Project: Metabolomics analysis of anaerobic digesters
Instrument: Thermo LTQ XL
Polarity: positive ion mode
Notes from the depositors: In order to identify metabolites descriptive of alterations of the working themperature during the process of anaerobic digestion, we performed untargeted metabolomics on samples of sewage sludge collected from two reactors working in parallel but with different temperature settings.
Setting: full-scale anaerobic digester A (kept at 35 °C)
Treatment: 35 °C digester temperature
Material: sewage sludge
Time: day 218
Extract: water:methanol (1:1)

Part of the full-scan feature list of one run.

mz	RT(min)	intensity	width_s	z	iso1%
164.114	22.12	8.0e4	5	-	-
118.086	22.12	7.6e4	30	-	-
59.059	22.12	2.5e4	4	-	-
158.996	22.12	2.0e4	6	-	-
325.072	22.12	1.4e4	4	-	-
124.095	22.12	8.1e3	7	-	-
60.044	22.13	3.6e5	5	-	-
112.895	22.15	2.7e4	43	-	-
114.091	22.15	1.4e4	15	-	-
325.072	22.18	1.2e4	4	-	-
164.106	22.19	7.9e4	5	-	-
158.012	22.19	1.7e4	32	-	-
164.079	22.19	1.5e4	13	-	-
164.049	22.21	1.6e4	16	-	-
166.114	22.21	1.4e4	19	-	-
105.042	22.22	1.2e4	45	-	-
64.015	22.24	3.4e5	14	-	-
201.026	22.24	1.4e4	7	-	-
104.107	22.24	1.2e4	14	-	-
326.066	22.24	1.2e4	26	-	-
83.060	22.24	1.0e4	17	-	-
256.964	22.24	8.1e3	8	-	-
465.730	22.24	7.5e3	4	-	-
166.106	22.25	1.9e5	97	-	-
60.057	22.25	8.6e3	24	-	-
66.149	22.25	8.5e3	118	-	-
81.987	22.27	2.3e4	12	-	-
109.076	22.27	8.2e3	7	-	-
104.992	22.28	1.4e4	54	-	-
165.113	22.30	4.3e5	341	-	-
165.109	22.30	3.1e5	40	-	-
101.071	22.30	9.3e4	126	-	-
212.086	22.30	1.2e4	121	-	-
267.171	22.30	8.3e3	121	-	-
77.071	22.31	1.3e4	5	-	-
219.017	22.31	1.3e4	14	-	-
286.123	22.31	1.2e4	8	-	-
151.096	22.31	8.4e3	5	-	-
195.122	22.34	7.7e3	6	-	-
59.062	22.36	1.0e4	9	-	-
217.104	22.36	7.7e3	15	-	-
268.098	22.39	1.6e4	12	-	-
286.107	22.42	1.9e4	17	-	-
326.068	22.42	1.1e4	5	-	-
146.980	22.42	9.0e3	26	-	-
328.320	22.42	7.9e3	43	-	-
325.072	22.43	1.5e4	23	-	-
81.044	22.43	9.8e3	32	-	-
281.189	22.43	9.5e3	23	-	-
64.015	22.45	3.1e5	8	-	-
287.116	22.45	9.3e4	21	-	-
256.964	22.45	1.1e4	13	-	-
77.070	22.45	8.4e3	5	-	-
123.091	22.46	4.0e5	16	-	-
124.086	22.46	1.0e4	12	-	-
163.968	22.48	1.2e4	15	-	-
449.216	22.48	8.6e3	9	-	-
167.110	22.51	1.0e4	15	-	-
60.057	22.52	8.2e3	6	-	-
288.117	22.54	8.9e3	15	-	-
146.094	22.55	2.0e4	5	-	-
164.049	22.55	1.4e4	74	-	-
138.938	22.55	7.9e3	21	-	-
60.044	22.57	4.0e5	4	-	-
120.966	22.57	2.2e4	17	-	-
325.073	22.57	1.3e4	21	-	-
114.091	22.58	1.2e4	28	-	-
286.120	22.60	1.5e4	57	-	-
286.107	22.60	1.3e4	24	-	-
286.119	22.61	2.2e4	7	-	-
164.124	22.61	9.0e3	12	-	-
77.071	22.61	8.6e3	23	-	-
79.990	22.61	8.3e3	22	-	-
268.103	22.63	1.3e4	30	-	-
288.118	22.64	1.1e4	5	-	-
105.042	22.67	9.7e3	11	-	-
104.992	22.69	9.6e3	19	-	-
164.106	22.71	7.4e4	8	-	-
326.067	22.71	1.2e4	45	-	-
81.987	22.72	2.1e4	44	-	-
60.044	22.74	4.0e5	16	1	1
123.091	22.74	3.7e5	15	-	-
101.071	22.74	1.0e5	70	-	-
81.044	22.75	8.1e3	16	-	-
69.044	22.75	8.0e3	7	-	-
263.178	22.78	1.1e4	15	-	-
64.015	22.81	2.7e5	5	1	2
146.099	22.81	1.2e4	13	-	-
288.117	22.83	1.0e4	6	-	-
114.091	22.86	1.8e4	22	-	-
194.117	22.89	8.0e3	37	-	-
60.044	22.90	3.7e5	14	-	-
64.015	22.90	2.8e5	5	-	-
178.125	22.90	2.2e4	31	-	-
104.992	22.90	9.3e3	10	-	-
406.202	22.92	1.3e4	23	-	-
459.350	22.93	9.6e3	63	-	-
59.059	22.96	2.1e4	7	-	-
114.091	22.96	1.2e4	15	-	-
165.109	22.98	2.6e5	15	1	4
164.102	22.98	2.4e4	5	-	-
104.992	22.98	1.2e4	37	-	-
60.044	23.01	3.8e5	7	-	-
164.106	23.01	5.7e4	4	-	-
164.113	23.01	5.5e4	14	-	-
590.424	23.01	1.2e4	15	-	-
201.026	23.01	1.0e4	24	-	-
286.122	23.01	9.6e3	13	-	-
64.015	23.02	2.6e5	7	-	-
164.140	23.02	1.5e4	12	-	-
146.093	23.02	1.3e4	13	-	-
81.044	23.02	8.8e3	25	-	-
503.376	23.04	9.9e3	14	-	-
167.110	23.04	8.7e3	35	-	-
123.091	23.05	3.4e5	5	-	-
224.128	23.05	1.4e4	14	-	-
325.072	23.05	1.3e4	14	-	-
358.367	23.05	1.2e4	31	-	-
96.921	23.05	1.2e4	44	-	-
328.320	23.05	9.6e3	8	-	-
199.180	23.05	8.9e3	25	-	-
151.096	23.05	7.7e3	28	-	-
118.086	23.08	9.0e4	60	-	-
83.060	23.08	9.3e3	35	-	-
79.989	23.11	4.1e5	5	-	-
164.107	23.14	6.8e4	17	-	-
286.108	23.14	1.3e4	8	-	-
438.378	23.14	8.8e3	39	-	-
526.430	23.16	7.5e3	24	-	-
281.189	23.17	1.1e4	8	-	-
123.091	23.19	3.0e5	6	-	-
325.072	23.20	1.1e4	17	-	-
60.044	23.22	3.6e5	6	-	-
164.123	23.22	1.1e4	16	-	-
164.140	23.22	8.2e3	13	-	-
64.015	23.25	2.6e5	10	-	-
146.093	23.25	2.3e4	10	-	-
98.975	23.25	7.8e3	5	-	-
123.091	23.27	2.6e5	3	1	4
200.023	23.28	1.1e5	42	-	-
165.109	23.30	2.4e5	13	-	-
286.108	23.30	1.2e4	25	-	-
172.152	23.30	7.9e3	34	-	-
81.044	23.33	9.2e3	16	-	-
105.042	23.33	8.6e3	26	-	-
64.015	23.34	3.0e5	6	-	-
123.091	23.34	2.6e5	5	-	-
112.895	23.34	2.5e4	29	-	-
131.162	23.34	7.5e3	18	-	-
118.086	23.36	9.7e4	14	-	-
96.921	23.36	1.2e4	25	-	-
114.091	23.37	1.5e4	20	-	-
326.067	23.39	1.3e4	13	-	-
79.989	23.42	4.4e5	4	-	-
60.044	23.42	3.6e5	4	-	-
123.091	23.42	2.8e5	6	-	-
165.109	23.42	2.2e5	4	-	-
164.106	23.42	4.1e4	5	-	-
325.072	23.43	1.1e4	21	-	-
64.015	23.45	2.7e5	7	-	-
118.086	23.45	1.1e5	9	-	-
158.996	23.45	1.0e4	9	-	-
112.895	23.48	2.1e4	22	-	-
164.106	23.49	5.4e4	4	-	-
60.045	23.52	7.6e3	10	-	-
166.114	23.55	1.3e4	45	-	-
104.992	23.55	1.0e4	10	-	-
164.126	23.55	7.6e3	22	-	-
287.116	23.57	8.3e4	126	-	-
164.140	23.58	1.2e4	9	-	-
95.060	23.58	9.7e3	28	-	-
165.109	23.61	2.1e5	14	-	-
449.216	23.63	1.1e4	38	-	-
507.328	23.63	7.9e3	22	-	-
81.044	23.64	1.0e4	15	-	-
60.044	23.66	3.9e5	21	-	-
123.091	23.66	2.7e5	5	-	-
64.015	23.66	2.6e5	5	-	-
118.086	23.66	1.0e5	11	-	-
146.094	23.66	1.5e4	15	-	-
96.921	23.67	1.3e4	15	-	-
105.042	23.69	9.8e3	16	-	-
164.117	23.71	1.4e4	8	-	-
328.321	23.71	8.1e3	44	-	-
325.073	23.72	1.4e4	10	-	-
64.015	23.74	2.8e5	12	-	-
64.015	23.77	2.4e5	3	-	-
164.113	23.78	5.0e4	14	-	-
286.106	23.78	1.2e4	49	-	-
267.171	23.78	1.0e4	13	-	-
165.109	23.83	1.8e5	9	-	-
79.989	23.86	4.3e5	6	-	-
60.044	23.86	3.5e5	6	-	-
146.099	23.86	7.7e3	5	-	-
326.066	23.87	9.7e3	35	-	-
288.117	23.87	9.3e3	44	-	-
123.091	23.89	2.7e5	22	-	-
114.091	23.90	1.8e4	27	-	-
286.108	23.95	1.3e4	29	-	-
60.057	23.95	7.9e3	37	-	-
81.044	23.96	9.6e3	18	-	-
195.122	23.96	8.3e3	83	-	-
507.328	23.96	8.0e3	29	-	-
79.989	23.99	4.3e5	7	-	-
268.097	23.99	1.5e4	9	-	-
120.966	23.99	1.4e4	11	-	-
96.921	23.99	1.0e4	13	-	-
118.086	24.01	1.0e5	23	-	-
56.049	24.01	9.0e3	17	-	-
146.980	24.01	7.6e3	23	-	-
61.047	24.02	7.6e3	26	-	-
394.352	24.04	9.3e3	40	-	-
267.171	24.07	7.6e3	51	-	-
306.263	24.08	1.3e4	68	-	-
81.987	24.10	1.8e4	12	-	-
146.093	24.10	1.6e4	11	-	-
325.073	24.10	1.4e4	14	-	-
281.189	24.10	8.6e3	10	-	-
384.025	24.10	8.1e3	33	-	-
64.015	24.12	2.6e5	15	-	-
165.109	24.12	1.8e5	11	1	6
81.044	24.12	1.1e4	23	-	-
222.163	24.13	1.3e4	10	-	-
164.121	24.13	9.1e3	15	-	-
105.042	24.13	7.7e3	5	-	-
60.044	24.15	3.2e5	5	-	-
60.044	24.19	3.8e5	8	-	-
165.109	24.21	1.5e5	16	-	-
83.060	24.21	1.3e4	9	-	-
79.989	24.22	4.1e5	10	1	1
288.117	24.22	8.5e3	12	-	-
79.029	24.22	8.2e3	11	-	-
60.044	24.31	3.5e5	5	-	-
136.940	24.31	1.3e4	5	-	-
609.175	24.31	7.8e3	23	-	-
81.987	24.33	1.8e4	13	-	-
164.104	24.33	1.8e4	14	-	-
166.114	24.33	8.9e3	23	-	-
164.079	24.34	9.8e3	33	-	-
164.140	24.34	8.7e3	28	-	-
288.117	24.34	8.7e3	12	-	-
449.216	24.36	7.7e3	15	-	-
81.044	24.39	1.1e4	13	-	-
79.989	24.41	4.0e5	16	1	1
64.015	24.41	2.6e5	9	-	-
286.119	24.41	2.1e4	12	-	-
325.071	24.41	1.3e4	12	-	-
217.104	24.41	7.6e3	10	-	-
326.065	24.44	9.0e3	9	-	-
199.180	24.44	8.4e3	19	-	-
96.922	24.47	1.4e4	16	-	-
164.102	24.47	1.2e4	25	-	-
166.113	24.47	7.6e3	17	-	-
64.015	24.50	2.4e5	8	-	-
146.094	24.50	7.7e3	5	-	-
394.352	24.51	7.6e3	24	-	-
60.044	24.56	3.2e5	6	-	-
165.109	24.57	9.9e4	6	-	-
164.106	24.57	3.1e4	11	-	-
64.015	24.63	2.5e5	4	-	-
79.989	24.65	3.9e5	6	1	1
114.091	24.65	8.5e3	6	-	-
123.091	24.67	1.6e5	9	-	-
165.109	24.67	9.4e4	12	-	-
79.989	24.71	3.8e5	7	-	-
166.114	24.71	8.1e3	25	-	-
326.067	24.73	1.1e4	29	-	-
164.103	24.74	1.1e4	15	-	-
83.060	24.76	1.1e4	7	-	-
60.044	24.80	3.4e5	7	-	-
64.015	24.80	2.5e5	17	-	-
325.072	24.80	1.3e4	21	-	-
286.118	24.85	1.8e4	15	-	-
326.067	24.88	1.0e4	18	-	-
